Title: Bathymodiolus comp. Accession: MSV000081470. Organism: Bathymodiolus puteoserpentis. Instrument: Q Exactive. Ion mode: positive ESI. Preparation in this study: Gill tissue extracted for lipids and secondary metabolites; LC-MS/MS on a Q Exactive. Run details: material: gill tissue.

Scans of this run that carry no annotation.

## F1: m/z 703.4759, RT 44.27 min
Dominant (above 60% of base peak): m/z 597.413
Minor (5-25%): m/z 59.050 90.977 129.052 598.416
Trace (below 5%): m/z 89.060 133.086

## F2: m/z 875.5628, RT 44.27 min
Dominant (above 60% of base peak): m/z 597.412
Minor (5-25%): m/z 301.141 598.413
Trace (below 5%): m/z 90.977

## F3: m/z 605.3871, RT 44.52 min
Dominant (above 60% of base peak): m/z 605.387
Trace (below 5%): m/z 59.050 73.029 80.948 87.044 89.060 90.977 115.852 240.029 482.821

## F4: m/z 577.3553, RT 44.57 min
Dominant (above 60% of base peak): m/z 577.360
Minor (5-25%): m/z 90.977 497.276
Trace (below 5%): m/z 88.914 272.874 350.990 381.353 442.544 453.258 505.334

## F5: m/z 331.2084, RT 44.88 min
Dominant (above 60% of base peak): m/z 269.267 331.209
Minor (5-25%): m/z 98.985 258.877 268.263 270.270 284.856 302.867
Trace (below 5%): m/z 240.866 303.868

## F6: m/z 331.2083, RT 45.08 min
Dominant (above 60% of base peak): m/z 269.267 331.209
Minor (5-25%): m/z 98.984 258.877 268.263 270.270 284.856 302.867
Trace (below 5%): m/z 240.866 303.867

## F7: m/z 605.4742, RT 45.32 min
Dominant (above 60% of base peak): m/z 605.475
Major (25-60%): m/z 295.224 311.257
Minor (5-25%): m/z 80.948 90.977 308.296 351.252 364.781 366.780 487.690

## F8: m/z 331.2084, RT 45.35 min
Dominant (above 60% of base peak): m/z 269.267 331.209
Major (25-60%): m/z 302.867
Minor (5-25%): m/z 98.984 258.877 268.263 270.270 284.856
Trace (below 5%): m/z 240.866 303.867

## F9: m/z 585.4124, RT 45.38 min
Dominant (above 60% of base peak): m/z 585.406
Trace (below 5%): m/z 59.050 89.060 90.977

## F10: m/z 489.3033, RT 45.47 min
Dominant (above 60% of base peak): m/z 489.301
Trace (below 5%): m/z 272.874 334.804 336.802 338.798 340.798 362.780 364.779 366.775 409.229

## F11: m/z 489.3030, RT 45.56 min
Dominant (above 60% of base peak): m/z 489.301
Trace (below 5%): m/z 90.977 334.805 336.803 338.800 340.797 362.782 364.778 366.776 409.229

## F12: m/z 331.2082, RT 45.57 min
Dominant (above 60% of base peak): m/z 269.267 331.209
Minor (5-25%): m/z 98.985 258.877 268.263 270.270 284.856 302.867
Trace (below 5%): m/z 240.866 303.866

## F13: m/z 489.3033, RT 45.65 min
Dominant (above 60% of base peak): m/z 489.301
Trace (below 5%): m/z 90.977 272.873 334.804 336.802 338.799 340.797 362.782 364.779 409.229

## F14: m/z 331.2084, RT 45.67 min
Dominant (above 60% of base peak): m/z 269.267 331.209
Major (25-60%): m/z 302.867
Minor (5-25%): m/z 98.985 258.877 268.263 270.270 284.856
Trace (below 5%): m/z 240.866 303.867

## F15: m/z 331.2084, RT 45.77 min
Dominant (above 60% of base peak): m/z 269.267 331.209
Minor (5-25%): m/z 98.985 258.877 268.263 270.270 284.856 302.867
Trace (below 5%): m/z 240.867 303.867

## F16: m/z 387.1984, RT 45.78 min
Dominant (above 60% of base peak): m/z 274.953 287.146
Major (25-60%): m/z 149.023 387.197
Minor (5-25%): m/z 57.071 212.952 247.094 256.942 263.088 275.957

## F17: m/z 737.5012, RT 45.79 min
Dominant (above 60% of base peak): m/z 737.501
Minor (5-25%): m/z 67.076
Trace (below 5%): m/z 56.073 59.050 59.951 90.977 227.927 479.028 499.969

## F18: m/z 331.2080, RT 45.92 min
Dominant (above 60% of base peak): m/z 269.266 331.209
Minor (5-25%): m/z 98.984 258.877 268.263 270.270 284.855 302.867
Trace (below 5%): m/z 240.866 259.877

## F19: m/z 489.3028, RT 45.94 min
Dominant (above 60% of base peak): m/z 489.300
Trace (below 5%): m/z 272.873 334.805 336.803 338.798 340.796 362.782 364.779 366.775 409.228

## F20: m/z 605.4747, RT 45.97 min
Dominant (above 60% of base peak): m/z 605.475
Minor (5-25%): m/z 59.050 80.948 89.060 90.977 330.865 366.778

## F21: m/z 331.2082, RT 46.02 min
Dominant (above 60% of base peak): m/z 269.267 331.209
Major (25-60%): m/z 302.867
Minor (5-25%): m/z 98.985 258.877 268.263 270.270 284.856
Trace (below 5%): m/z 240.866 303.868

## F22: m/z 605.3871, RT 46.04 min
Dominant (above 60% of base peak): m/z 605.387
Trace (below 5%): m/z 88.977 89.060 90.977 137.013 333.244 428.042

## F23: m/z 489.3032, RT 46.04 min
Dominant (above 60% of base peak): m/z 489.300
Trace (below 5%): m/z 272.873 334.804 336.803 338.800 340.796 362.780 364.779 366.776 409.229

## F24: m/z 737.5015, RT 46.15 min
Dominant (above 60% of base peak): m/z 737.501
Minor (5-25%): m/z 90.977
Trace (below 5%): m/z 59.050 275.810 292.178 346.888 394.868 483.549

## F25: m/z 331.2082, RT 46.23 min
Dominant (above 60% of base peak): m/z 269.267 331.209
Minor (5-25%): m/z 98.985 258.877 268.263 270.270 284.856 302.867
Trace (below 5%): m/z 240.866 303.867

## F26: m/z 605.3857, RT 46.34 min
Dominant (above 60% of base peak): m/z 605.388
Minor (5-25%): m/z 561.414
Trace (below 5%): m/z 70.066 90.977 282.276 285.290 364.780 559.403 560.418 562.420

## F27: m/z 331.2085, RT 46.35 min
Dominant (above 60% of base peak): m/z 269.267 331.209
Minor (5-25%): m/z 98.985 258.877 268.263 270.270 284.856 302.867
Trace (below 5%): m/z 240.866 303.867

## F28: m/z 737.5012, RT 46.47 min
Dominant (above 60% of base peak): m/z 737.501
Minor (5-25%): m/z 90.977
Trace (below 5%): m/z 59.050 120.966 237.969 421.766 441.919 667.743 734.351

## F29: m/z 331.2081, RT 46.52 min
Dominant (above 60% of base peak): m/z 269.267 331.209
Major (25-60%): m/z 302.867
Minor (5-25%): m/z 98.985 258.877 268.263 270.270 284.856
Trace (below 5%): m/z 240.866 303.867

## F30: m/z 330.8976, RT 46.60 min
Dominant (above 60% of base peak): m/z 269.267
Minor (5-25%): m/z 98.984 258.877 268.263 270.270 284.856 302.867
Trace (below 5%): m/z 240.867

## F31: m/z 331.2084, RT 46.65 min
Dominant (above 60% of base peak): m/z 269.267 331.209
Major (25-60%): m/z 302.867
Minor (5-25%): m/z 98.985 258.877 268.263 270.270 284.856
Trace (below 5%): m/z 240.866 303.867

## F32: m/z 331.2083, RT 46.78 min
Dominant (above 60% of base peak): m/z 269.267 331.209
Major (25-60%): m/z 302.867
Minor (5-25%): m/z 98.985 258.877 268.263 270.270 284.856
Trace (below 5%): m/z 240.867 303.867

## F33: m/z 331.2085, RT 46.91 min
Dominant (above 60% of base peak): m/z 269.267 331.209
Minor (5-25%): m/z 98.985 258.877 268.263 270.270 284.856 302.867
Trace (below 5%): m/z 240.865 303.868

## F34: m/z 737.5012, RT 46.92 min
Dominant (above 60% of base peak): m/z 737.501
Trace (below 5%): m/z 59.050 90.977 192.029 203.005 417.828 417.882

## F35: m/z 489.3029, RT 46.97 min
Dominant (above 60% of base peak): m/z 489.300
Minor (5-25%): m/z 262.253 409.228
Trace (below 5%): m/z 67.035 250.252 270.877 280.263 336.803 362.783 366.776

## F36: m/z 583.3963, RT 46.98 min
Dominant (above 60% of base peak): m/z 583.397
Minor (5-25%): m/z 101.060
Trace (below 5%): m/z 59.050 89.060 90.977

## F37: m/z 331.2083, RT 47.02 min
Dominant (above 60% of base peak): m/z 269.266 331.208
Major (25-60%): m/z 302.866
Minor (5-25%): m/z 98.984 258.877 268.263 270.270 284.856
Trace (below 5%): m/z 240.866 303.868

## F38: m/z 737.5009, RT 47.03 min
Dominant (above 60% of base peak): m/z 737.503
Minor (5-25%): m/z 90.977
Trace (below 5%): m/z 59.050 120.966 192.972 470.887 592.297

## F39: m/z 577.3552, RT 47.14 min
Dominant (above 60% of base peak): m/z 577.353
Minor (5-25%): m/z 90.977
Trace (below 5%): m/z 89.060 97.101 109.101 141.185 272.873 290.246 497.279 505.332

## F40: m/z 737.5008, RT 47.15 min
Dominant (above 60% of base peak): m/z 737.502
Trace (below 5%): m/z 52.920 59.050 90.977 164.008 238.051 472.802

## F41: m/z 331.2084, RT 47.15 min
Dominant (above 60% of base peak): m/z 269.267 331.209
Major (25-60%): m/z 302.867
Minor (5-25%): m/z 98.985 258.877 268.263 270.270 284.856
Trace (below 5%): m/z 240.866 303.867

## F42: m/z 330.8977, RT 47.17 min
Dominant (above 60% of base peak): m/z 269.267
Minor (5-25%): m/z 98.985 258.877 268.263 270.270 284.856 302.867
Trace (below 5%): m/z 240.866

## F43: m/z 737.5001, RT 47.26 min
Dominant (above 60% of base peak): m/z 737.503
Trace (below 5%): m/z 59.050 90.977 102.979 195.004 409.039 471.118

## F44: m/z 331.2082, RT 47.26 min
Dominant (above 60% of base peak): m/z 269.266 331.209
Major (25-60%): m/z 302.867
Minor (5-25%): m/z 98.984 258.877 268.263 270.270 284.855
Trace (below 5%): m/z 240.866 303.868

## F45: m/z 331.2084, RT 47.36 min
Dominant (above 60% of base peak): m/z 269.267 331.209
Major (25-60%): m/z 302.867
Minor (5-25%): m/z 98.985 258.877 268.263 270.270 284.856
Trace (below 5%): m/z 240.866 303.867

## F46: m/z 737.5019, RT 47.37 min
Dominant (above 60% of base peak): m/z 737.503
Minor (5-25%): m/z 90.977
Trace (below 5%): m/z 53.976 59.050 88.887 137.149 317.340 496.542

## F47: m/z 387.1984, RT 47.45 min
Dominant (above 60% of base peak): m/z 274.953 287.146
Major (25-60%): m/z 149.023 387.197
Minor (5-25%): m/z 60.082 212.953 230.963 247.094 256.942 263.089

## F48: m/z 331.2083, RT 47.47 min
Dominant (above 60% of base peak): m/z 269.266 331.209
Major (25-60%): m/z 302.867
Minor (5-25%): m/z 98.984 258.877 268.263 270.270 284.856
Trace (below 5%): m/z 240.866 303.868

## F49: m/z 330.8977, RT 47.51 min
Dominant (above 60% of base peak): m/z 269.267
Minor (5-25%): m/z 98.985 258.877 268.263 270.270 284.856 302.867
Trace (below 5%): m/z 240.866

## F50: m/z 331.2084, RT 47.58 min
Dominant (above 60% of base peak): m/z 269.267 331.209
Major (25-60%): m/z 302.867
Minor (5-25%): m/z 98.985 258.877 268.263 270.270 284.856
Trace (below 5%): m/z 240.866 303.868

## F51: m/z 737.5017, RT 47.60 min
Dominant (above 60% of base peak): m/z 737.503
Minor (5-25%): m/z 90.977
Trace (below 5%): m/z 59.050 63.010 68.923 80.949 270.315 430.040 437.885 662.228

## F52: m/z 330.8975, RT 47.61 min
Dominant (above 60% of base peak): m/z 269.267
Minor (5-25%): m/z 98.985 258.877 268.263 270.270 284.856 302.867
Trace (below 5%): m/z 240.866 257.881 301.869

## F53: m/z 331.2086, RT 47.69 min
Dominant (above 60% of base peak): m/z 269.267 331.209
Major (25-60%): m/z 302.867
Minor (5-25%): m/z 98.985 258.877 268.264 270.270 284.856
Trace (below 5%): m/z 240.867 303.868

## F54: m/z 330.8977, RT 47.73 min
Dominant (above 60% of base peak): m/z 269.267
Minor (5-25%): m/z 98.985 258.877 268.264 270.270 284.856 302.867
Trace (below 5%): m/z 240.866 301.870

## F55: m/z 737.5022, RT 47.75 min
Dominant (above 60% of base peak): m/z 737.503
Trace (below 5%): m/z 59.050 90.977 120.966 123.859 134.837 226.808 441.436 552.320 596.471

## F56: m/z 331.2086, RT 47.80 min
Dominant (above 60% of base peak): m/z 269.267 331.209
Minor (5-25%): m/z 98.985 258.877 268.263 270.270 284.856 302.867
Trace (below 5%): m/z 240.866 303.868

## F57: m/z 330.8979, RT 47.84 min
Dominant (above 60% of base peak): m/z 269.267
Minor (5-25%): m/z 98.985 258.877 268.263 270.270 284.856 302.867
Trace (below 5%): m/z 240.866 301.871

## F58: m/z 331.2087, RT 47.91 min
Dominant (above 60% of base peak): m/z 269.267 331.209
Minor (5-25%): m/z 98.985 258.877 268.264 270.270 284.856 302.867
Trace (below 5%): m/z 240.867 303.867

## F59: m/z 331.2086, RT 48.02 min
Dominant (above 60% of base peak): m/z 269.267 331.209
Major (25-60%): m/z 302.867
Minor (5-25%): m/z 98.985 258.877 268.264 270.270 284.856
Trace (below 5%): m/z 240.866 303.868

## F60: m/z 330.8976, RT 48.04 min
Dominant (above 60% of base peak): m/z 269.267
Minor (5-25%): m/z 98.985 258.877 268.263 270.270 284.856 302.867
Trace (below 5%): m/z 240.866 301.871
